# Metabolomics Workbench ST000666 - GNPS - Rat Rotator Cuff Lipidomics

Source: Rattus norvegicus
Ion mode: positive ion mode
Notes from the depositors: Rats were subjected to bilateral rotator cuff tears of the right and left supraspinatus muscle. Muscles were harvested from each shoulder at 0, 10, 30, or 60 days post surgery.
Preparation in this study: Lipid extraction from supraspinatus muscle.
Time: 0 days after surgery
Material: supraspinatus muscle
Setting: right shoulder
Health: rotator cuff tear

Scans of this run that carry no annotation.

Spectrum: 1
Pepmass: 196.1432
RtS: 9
mass/charge | Relative
----- | -----
69.9623 | 0.07
71.9421 | 0.04
88.9372 | 0.23
92.9321 | 0.04
113.9504 | 0.08
116.9676 | 1.00
117.9710 | 0.95
131.9613 | 0.15
135.9820 | 0.05
141.9563 | 0.12
153.9937 | 0.05
154.0983 | 0.08
154.9769 | 0.61
172.9873 | 0.17
196.1439 | 0.15

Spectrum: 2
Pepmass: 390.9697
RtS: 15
mass/charge | Relative
----- | -----
146.8715 | 0.09
148.8881 | 0.09
149.0226 | 1.00
167.0337 | 0.16
172.9427 | 0.04
195.0352 | 0.89
196.0390 | 0.54
197.0397 | 0.67
214.9531 | 0.16
232.9636 | 0.22
250.9773 | 0.08
250.9957 | 0.05
269.0044 | 0.10
279.1602 | 0.05
304.8620 | 0.13
306.8764 | 0.05
322.8734 | 0.16
324.8909 | 0.06
330.9182 | 0.04
330.9613 | 0.05
348.9661 | 0.09
371.0615 | 0.04
373.0605 | 0.31
390.9725 | 0.69

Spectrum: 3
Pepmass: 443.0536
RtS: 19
mass/charge | Relative
----- | -----
232.9673 | 0.03
243.0922 | 0.02
255.0957 | 0.04
257.1091 | 0.03
259.0838 | 0.04
270.0778 | 0.02
275.0087 | 0.02
283.0819 | 0.02
293.0203 | 0.02
301.0976 | 0.09
327.0459 | 0.02
331.0768 | 0.04
339.0340 | 0.02
344.0455 | 0.05
345.0529 | 0.05
355.0797 | 0.05
357.0591 | 0.02
360.0378 | 0.04
373.0836 | 0.02
375.0690 | 0.03
393.0423 | 0.02
399.0295 | 0.03
399.0680 | 0.33
401.2359 | 0.02
406.0579 | 0.02
417.0730 | 0.05
419.0609 | 0.02
443.0562 | 1.00

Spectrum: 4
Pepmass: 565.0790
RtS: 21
mass/charge | Relative
----- | -----
195.0356 | 0.25
310.9973 | 0.05
329.0084 | 0.13
371.0551 | 1.00
565.0839 | 0.08

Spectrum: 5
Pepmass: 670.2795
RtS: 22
mass/charge | Relative
----- | -----
267.0603 | 0.07
299.0157 | 0.04
301.0999 | 0.06
317.0923 | 0.06
345.0873 | 1.00
461.1863 | 0.15
461.2365 | 0.56
461.2741 | 0.09
610.0968 | 0.05
610.1434 | 0.05

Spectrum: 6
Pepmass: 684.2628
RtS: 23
mass/charge | Relative
----- | -----
135.0023 | 0.09
176.0417 | 0.09
267.0613 | 0.14
299.0108 | 0.28
321.9948 | 0.09
329.0203 | 0.20
345.0876 | 1.00
356.0551 | 0.12
359.0308 | 0.10
394.0146 | 0.08
438.1556 | 0.09
461.1920 | 0.21
461.2342 | 0.70
520.0267 | 0.16
545.0255 | 0.09
602.0450 | 0.10
610.0242 | 0.09
610.0676 | 0.18
611.2048 | 0.08
611.2260 | 0.11
669.9298 | 0.17
670.0175 | 0.11
670.0736 | 0.15
670.2301 | 0.45
670.2860 | 0.15
670.3099 | 0.30
670.3475 | 0.18
670.3879 | 0.17

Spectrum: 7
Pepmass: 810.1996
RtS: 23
mass/charge | Relative
----- | -----
186.9949 | 0.23
268.9970 | 0.58
299.0091 | 0.80
314.9880 | 0.40
329.0200 | 0.55
370.0632 | 0.29
374.9948 | 0.22
400.0723 | 0.23
433.0046 | 0.32
461.2390 | 0.34
509.0034 | 0.24
530.9782 | 0.27
564.0668 | 0.33
624.1489 | 0.22
646.0740 | 0.60
666.2571 | 0.24
670.2266 | 0.30
683.8870 | 0.27
684.0771 | 0.34
684.1879 | 0.24
684.2580 | 0.30
684.2949 | 1.00
684.3788 | 0.55
687.0574 | 0.22
749.9683 | 0.33
750.0632 | 0.23
750.1454 | 0.22
750.1807 | 0.26

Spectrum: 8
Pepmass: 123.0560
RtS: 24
mass/charge | Relative
----- | -----
51.0260 | 0.03
53.0425 | 0.14
78.0350 | 0.23
80.0506 | 0.64
96.0446 | 0.07
106.0299 | 0.04
123.0552 | 1.00

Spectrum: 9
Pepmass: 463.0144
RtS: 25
mass/charge | Relative
----- | -----
135.0024 | 0.55
186.9949 | 0.13
202.9689 | 0.30
217.0055 | 0.07
268.9980 | 0.26
284.9725 | 0.68
299.0098 | 1.00
433.0071 | 0.09
448.9777 | 0.24
449.1860 | 0.06
449.2293 | 0.05
463.0146 | 0.19

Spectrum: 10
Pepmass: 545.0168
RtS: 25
mass/charge | Relative
----- | -----
135.0022 | 0.35
186.9950 | 0.20
202.9679 | 0.25
217.0040 | 0.09
268.9977 | 0.48
284.9725 | 0.63
299.0082 | 1.00
351.0047 | 0.08
366.9772 | 0.14
381.0130 | 0.10
433.0025 | 0.25
448.9777 | 0.36
463.0162 | 0.37
515.0081 | 0.18
530.9818 | 0.38
545.0177 | 0.51

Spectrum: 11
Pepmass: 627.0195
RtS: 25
mass/charge | Relative
----- | -----
135.0025 | 0.11
186.9951 | 0.42
217.0078 | 0.04
268.9988 | 1.00
299.0092 | 0.61
351.0016 | 0.10
381.0114 | 0.05
433.0044 | 0.65
448.9776 | 0.07
463.0166 | 0.31
515.0081 | 0.48
530.9760 | 0.10
545.0163 | 0.32
545.1865 | 0.05
597.0111 | 0.40
627.0216 | 0.27

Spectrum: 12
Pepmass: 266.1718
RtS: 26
mass/charge | Relative
----- | -----
59.0629 | 0.12
164.0320 | 0.04
206.1150 | 0.06
248.1290 | 0.09
249.0924 | 0.23
266.1719 | 1.00

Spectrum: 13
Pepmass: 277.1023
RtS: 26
mass/charge | Relative
----- | -----
134.9998 | 0.02
142.1587 | 0.02
143.1595 | 0.01
161.0879 | 0.02
185.2091 | 0.02
194.0951 | 0.02
195.0317 | 0.02
206.0926 | 0.01
206.1099 | 0.02
216.9952 | 0.02
217.0163 | 0.03
217.0277 | 0.02
217.0711 | 0.01
217.1355 | 0.01
219.1355 | 0.01
225.1366 | 0.02
235.0059 | 0.02
235.1674 | 0.02
249.0969 | 0.04
266.0722 | 0.02
266.1108 | 0.09
266.1457 | 0.07
266.1732 | 0.29
266.2104 | 0.06
277.1031 | 1.00

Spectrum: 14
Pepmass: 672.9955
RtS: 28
mass/charge | Relative
----- | -----
262.9802 | 0.62
344.9835 | 1.00
426.9875 | 0.16
427.2059 | 0.04
508.9923 | 0.31
509.1647 | 0.04
509.2138 | 0.08
509.2793 | 0.06

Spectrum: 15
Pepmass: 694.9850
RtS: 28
mass/charge | Relative
----- | -----
262.9826 | 0.46
344.9863 | 1.00
419.1619 | 0.06
419.2027 | 0.05
426.9828 | 0.11
427.1151 | 0.06
427.1491 | 0.06
427.1756 | 0.06
508.9132 | 0.06
508.9972 | 0.55
509.1248 | 0.14
509.1730 | 0.08
509.2198 | 0.16
509.2517 | 0.05
509.3040 | 0.07
635.1863 | 0.13
672.9996 | 0.12
673.1725 | 0.08

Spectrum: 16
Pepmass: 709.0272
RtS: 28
mass/charge | Relative
----- | -----
262.9782 | 0.17
344.9834 | 1.00
426.9871 | 0.51
427.1190 | 0.05
427.1519 | 0.05
462.9616 | 0.05
508.9805 | 0.13
508.9978 | 0.41
509.2649 | 0.15
544.9467 | 0.14
546.1361 | 0.05
579.5422 | 0.16
591.0014 | 0.09
612.9844 | 0.07
617.1484 | 0.07
634.1640 | 0.09
635.1782 | 0.49
649.1639 | 0.08
673.0005 | 0.30
673.1392 | 0.06
694.2896 | 0.08
694.4736 | 0.06
694.9477 | 0.08
695.0566 | 0.08
695.1213 | 0.10
695.1399 | 0.06
695.1993 | 0.10
695.2415 | 0.08

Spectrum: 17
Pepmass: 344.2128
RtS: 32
mass/charge | Relative
----- | -----
191.1089 | 0.06
209.2008 | 0.08
217.0177 | 1.00
233.1522 | 0.05
251.1293 | 0.07
251.1711 | 0.31
309.2102 | 0.07
327.0778 | 0.09
327.2010 | 0.06
328.1811 | 0.06
344.2118 | 0.96

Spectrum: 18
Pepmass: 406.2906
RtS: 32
mass/charge | Relative
----- | -----
267.1230 | 0.14
387.1803 | 1.00
389.1845 | 0.06
404.2067 | 0.16
404.2801 | 0.07
406.2944 | 0.07

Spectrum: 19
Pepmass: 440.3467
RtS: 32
mass/charge | Relative
----- | -----
59.0625 | 0.06
195.0353 | 0.05
267.1216 | 0.17
323.0876 | 0.05
387.1801 | 1.00
389.1828 | 0.12
404.2061 | 0.11
406.2537 | 0.05
406.2939 | 0.13
432.2370 | 0.91
440.3469 | 0.21

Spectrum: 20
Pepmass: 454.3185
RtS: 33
mass/charge | Relative
----- | -----
59.0636 | 0.04
195.0358 | 0.06
217.0150 | 0.05
267.1217 | 0.08
371.0783 | 0.04
385.9557 | 0.05
387.1803 | 1.00
389.1863 | 0.10
404.2068 | 0.08
404.2734 | 0.07
406.2555 | 0.05
406.2911 | 0.08
432.2384 | 0.80
440.1951 | 0.14
440.2548 | 0.07
440.2845 | 0.05
440.3399 | 0.42
454.3167 | 0.26

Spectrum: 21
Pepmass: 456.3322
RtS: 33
mass/charge | Relative
----- | -----
59.0621 | 0.13
195.0358 | 0.08
217.0170 | 0.09
260.0711 | 0.14
262.1159 | 0.07
262.1755 | 0.15
369.1813 | 0.06
373.0836 | 0.07
387.0683 | 0.06
387.1815 | 1.00
389.1892 | 0.11
404.2081 | 0.06
406.3003 | 0.14
432.2392 | 0.57
438.2810 | 0.08
438.3173 | 0.06
440.1892 | 0.09
440.2937 | 0.14
440.3291 | 0.16
440.3475 | 0.27
454.1589 | 0.07
454.1783 | 0.10
454.1948 | 0.08
454.2407 | 0.15
454.2642 | 0.06
454.3109 | 0.49
454.3564 | 0.06
456.3347 | 0.93

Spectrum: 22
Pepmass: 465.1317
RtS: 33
mass/charge | Relative
----- | -----
195.0371 | 0.13
217.0180 | 0.19
239.0005 | 1.00
262.1142 | 0.06
262.1796 | 0.08
271.1214 | 0.08
373.0891 | 0.07
387.1427 | 0.06
387.1771 | 0.24
432.2379 | 0.26
440.3282 | 0.04
440.3553 | 0.09
442.0732 | 0.05
454.1821 | 0.10
454.2585 | 0.06
454.3297 | 0.19
454.3500 | 0.06
456.1666 | 0.05
456.2209 | 0.20
456.2759 | 0.15
456.3333 | 0.91

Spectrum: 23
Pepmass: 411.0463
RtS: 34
mass/charge | Relative
----- | -----
217.0174 | 1.00
274.9765 | 0.06
342.1978 | 0.08
358.2272 | 0.58
411.0471 | 0.13

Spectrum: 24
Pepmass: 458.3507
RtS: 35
mass/charge | Relative
----- | -----
59.0623 | 0.22
195.0347 | 0.17
217.0174 | 1.00
219.1788 | 0.05
254.1150 | 0.06
264.1728 | 0.06
264.1993 | 0.09
274.9729 | 0.06
294.1200 | 0.05
351.0624 | 0.06
358.2303 | 0.37
358.2526 | 0.08
365.0991 | 0.22
372.9439 | 0.11
397.9916 | 0.09
410.1580 | 0.12
411.0478 | 0.47
411.1664 | 0.26
411.2603 | 0.06
411.2910 | 0.10
441.2835 | 0.05
448.1774 | 0.08
448.2156 | 0.18
448.2428 | 0.54
448.2780 | 0.05
448.2975 | 0.20
448.3826 | 0.08
458.3527 | 0.79

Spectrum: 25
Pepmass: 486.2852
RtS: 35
mass/charge | Relative
----- | -----
59.0634 | 0.03
100.1128 | 0.13
195.0364 | 0.04
217.0180 | 0.16
252.1176 | 0.03
264.1314 | 0.05
358.2283 | 0.16
387.1745 | 0.04
400.2582 | 0.03
411.0497 | 0.11
411.1667 | 0.10
426.1143 | 0.03
441.3073 | 0.03
448.1854 | 0.08
448.2136 | 0.02
448.2439 | 0.28
448.2881 | 0.09
448.3413 | 0.06
448.3713 | 0.04
458.1118 | 0.03
458.1753 | 0.03
458.2264 | 0.09
458.2710 | 0.06
458.3041 | 0.06
458.3246 | 0.14
458.3571 | 0.32
463.2051 | 0.03
486.2850 | 1.00

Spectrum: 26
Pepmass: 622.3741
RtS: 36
mass/charge | Relative
----- | -----
219.1732 | 0.35
387.1817 | 0.05
409.1617 | 1.00
486.2867 | 0.20
603.1987 | 0.05
622.3724 | 0.36

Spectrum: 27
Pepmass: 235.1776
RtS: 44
mass/charge | Relative
----- | -----
58.0730 | 0.07
86.0987 | 0.46
151.0606 | 0.07
162.0525 | 0.14
179.0998 | 0.13
180.0653 | 0.06
193.0201 | 0.02
193.0299 | 0.04
235.1760 | 1.00

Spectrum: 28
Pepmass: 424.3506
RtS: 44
mass/charge | Relative
----- | -----
59.0635 | 0.10
235.1781 | 0.15
269.0013 | 0.13
287.0207 | 0.06
311.0168 | 0.08
394.2965 | 1.00
407.3412 | 0.04
412.3046 | 0.71
424.3513 | 0.24

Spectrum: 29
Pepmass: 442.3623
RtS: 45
mass/charge | Relative
----- | -----
59.0626 | 0.28
235.1780 | 0.07
269.0038 | 0.11
311.0131 | 0.10
394.2219 | 0.05
394.2971 | 0.83
407.1655 | 0.06
407.2954 | 0.12
407.3330 | 0.06
412.3071 | 0.94
412.3637 | 0.06
424.2027 | 0.05
424.2823 | 0.07
424.3117 | 0.08
424.3559 | 0.28
425.3122 | 0.05
442.3579 | 1.00

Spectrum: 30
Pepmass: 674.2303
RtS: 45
mass/charge | Relative
----- | -----
557.1635 | 0.19
614.1818 | 0.16
616.1774 | 1.00
674.2310 | 0.15

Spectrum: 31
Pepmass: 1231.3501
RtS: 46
mass/charge | Relative
----- | -----
557.1629 | 0.05
615.1671 | 0.04
616.1775 | 0.93
810.2062 | 0.40
1231.3494 | 1.00

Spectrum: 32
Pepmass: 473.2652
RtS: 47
mass/charge | Relative
----- | -----
59.0643 | 0.44
311.2219 | 0.05
370.2957 | 1.00
438.3225 | 0.52
438.3688 | 0.05
473.2650 | 0.75

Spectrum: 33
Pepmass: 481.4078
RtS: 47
mass/charge | Relative
----- | -----
59.0633 | 0.14
195.0333 | 0.05
237.0840 | 0.05
279.1005 | 0.05
370.2973 | 0.95
390.9712 | 0.06
402.3314 | 0.04
423.3641 | 0.10
438.3202 | 0.47
473.1646 | 0.08
473.2660 | 1.00

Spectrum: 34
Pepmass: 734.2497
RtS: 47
mass/charge | Relative
----- | -----
521.1410 | 0.07
594.1692 | 0.05
614.1812 | 0.18
616.1775 | 1.00
638.1575 | 0.06
656.1689 | 0.41
674.2309 | 0.24
698.1774 | 0.16
734.2521 | 0.06

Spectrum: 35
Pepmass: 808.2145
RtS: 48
mass/charge | Relative
----- | -----
614.1824 | 0.31
616.1780 | 1.00
656.1695 | 0.16
674.2312 | 0.15
698.1765 | 0.05
808.2104 | 0.27

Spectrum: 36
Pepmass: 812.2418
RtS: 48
mass/charge | Relative
----- | -----
614.1840 | 0.70
616.1780 | 0.91
617.1815 | 0.39
618.1828 | 1.00
656.1681 | 0.15
674.2302 | 0.12
698.1868 | 0.05
808.2108 | 0.50

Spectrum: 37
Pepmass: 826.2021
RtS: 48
mass/charge | Relative
----- | -----
614.1790 | 0.23
616.1744 | 0.40
617.1797 | 0.39
618.1807 | 1.00
632.1689 | 0.26
656.1750 | 0.05
674.2309 | 0.05
808.2070 | 0.17
812.1155 | 0.06
812.2098 | 0.97
826.1997 | 0.39

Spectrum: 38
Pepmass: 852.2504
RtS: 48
mass/charge | Relative
----- | -----
614.1774 | 0.18
616.1772 | 0.95
617.1788 | 0.38
618.1818 | 1.00
632.1733 | 0.90
656.1888 | 0.06
674.2228 | 0.04
808.2172 | 0.16
812.1165 | 0.07
812.2112 | 0.98
826.2054 | 0.83
852.2487 | 0.61

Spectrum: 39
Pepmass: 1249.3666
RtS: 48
mass/charge | Relative
----- | -----
614.1798 | 0.05
615.1699 | 0.06
616.1761 | 0.30
617.1770 | 0.06
618.1816 | 0.14
632.1711 | 0.12
808.2198 | 0.04
812.2106 | 0.18
826.2056 | 0.11
852.2534 | 0.23
1231.3439 | 0.73
1249.3611 | 1.00

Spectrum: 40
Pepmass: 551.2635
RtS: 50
mass/charge | Relative
----- | -----
59.0630 | 0.12
203.1404 | 0.03
219.1743 | 0.15
264.2369 | 0.02
428.1989 | 0.02
428.2602 | 0.01
428.3829 | 0.01
444.2289 | 0.01
444.2501 | 0.01
444.3002 | 0.02
444.3276 | 0.03
444.3523 | 0.01
444.3806 | 0.16
451.1587 | 0.01
493.2157 | 0.01
549.5233 | 0.01
551.2660 | 1.00

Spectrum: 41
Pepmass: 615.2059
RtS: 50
mass/charge | Relative
----- | -----
219.1758 | 0.05
444.3795 | 0.07
497.1617 | 0.04
551.2644 | 1.00
555.1694 | 0.04
556.1735 | 0.48

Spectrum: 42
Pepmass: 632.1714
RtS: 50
mass/charge | Relative
----- | -----
551.2639 | 0.11
556.1743 | 0.15
614.1760 | 0.05
615.1844 | 1.00
632.1706 | 0.45

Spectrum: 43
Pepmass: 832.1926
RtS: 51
mass/charge | Relative
----- | -----
615.1841 | 0.13
616.1812 | 0.11
632.1721 | 0.15
638.1603 | 0.06
656.1669 | 0.14
672.1345 | 1.00
714.1470 | 0.57
832.1860 | 0.82

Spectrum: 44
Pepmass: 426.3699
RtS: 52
mass/charge | Relative
----- | -----
59.0636 | 0.13
396.3101 | 0.09
414.3216 | 1.00
426.3690 | 0.20

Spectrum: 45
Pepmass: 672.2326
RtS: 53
mass/charge | Relative
----- | -----
396.3127 | 0.05
414.3220 | 0.55
426.3694 | 0.34
555.1685 | 0.05
614.1818 | 1.00
631.1707 | 0.06
654.1301 | 0.06
672.2324 | 0.19

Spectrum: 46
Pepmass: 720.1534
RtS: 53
mass/charge | Relative
----- | -----
414.3236 | 0.19
426.3724 | 0.07
555.1703 | 0.06
612.1693 | 0.06
614.1786 | 1.00
616.1763 | 0.18
631.1907 | 0.04
672.1355 | 0.43
672.2256 | 0.20
674.2399 | 0.05
678.1501 | 0.23
720.1613 | 0.27

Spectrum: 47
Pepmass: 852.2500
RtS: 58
mass/charge | Relative
----- | -----
343.1553 | 0.06
367.2941 | 0.04
384.3231 | 0.06
385.3093 | 0.12
402.3381 | 0.09
420.3133 | 0.19
420.3515 | 0.06
437.3732 | 0.42
616.1770 | 0.89
852.2509 | 1.00

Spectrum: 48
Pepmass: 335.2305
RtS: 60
mass/charge | Relative
----- | -----
59.0633 | 1.00
146.8734 | 0.05
148.8887 | 0.05
163.0755 | 0.18
233.9860 | 0.07
251.9985 | 0.04
269.0051 | 0.04
274.9730 | 0.07
293.1695 | 0.05
335.2330 | 0.47

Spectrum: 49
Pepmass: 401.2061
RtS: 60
mass/charge | Relative
----- | -----
59.0635 | 1.00
269.0033 | 0.06
274.9698 | 0.05
335.1249 | 0.16
335.2336 | 0.17
335.2984 | 0.06
401.2050 | 0.53

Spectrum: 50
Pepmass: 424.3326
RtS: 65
mass/charge | Relative
----- | -----
416.3383 | 0.15
422.3276 | 1.00

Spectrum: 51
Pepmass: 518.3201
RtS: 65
mass/charge | Relative
----- | -----
184.0722 | 0.18
416.3376 | 0.21
421.3544 | 0.05
422.3265 | 1.00
424.3405 | 0.50
500.3178 | 0.06
518.3239 | 0.50
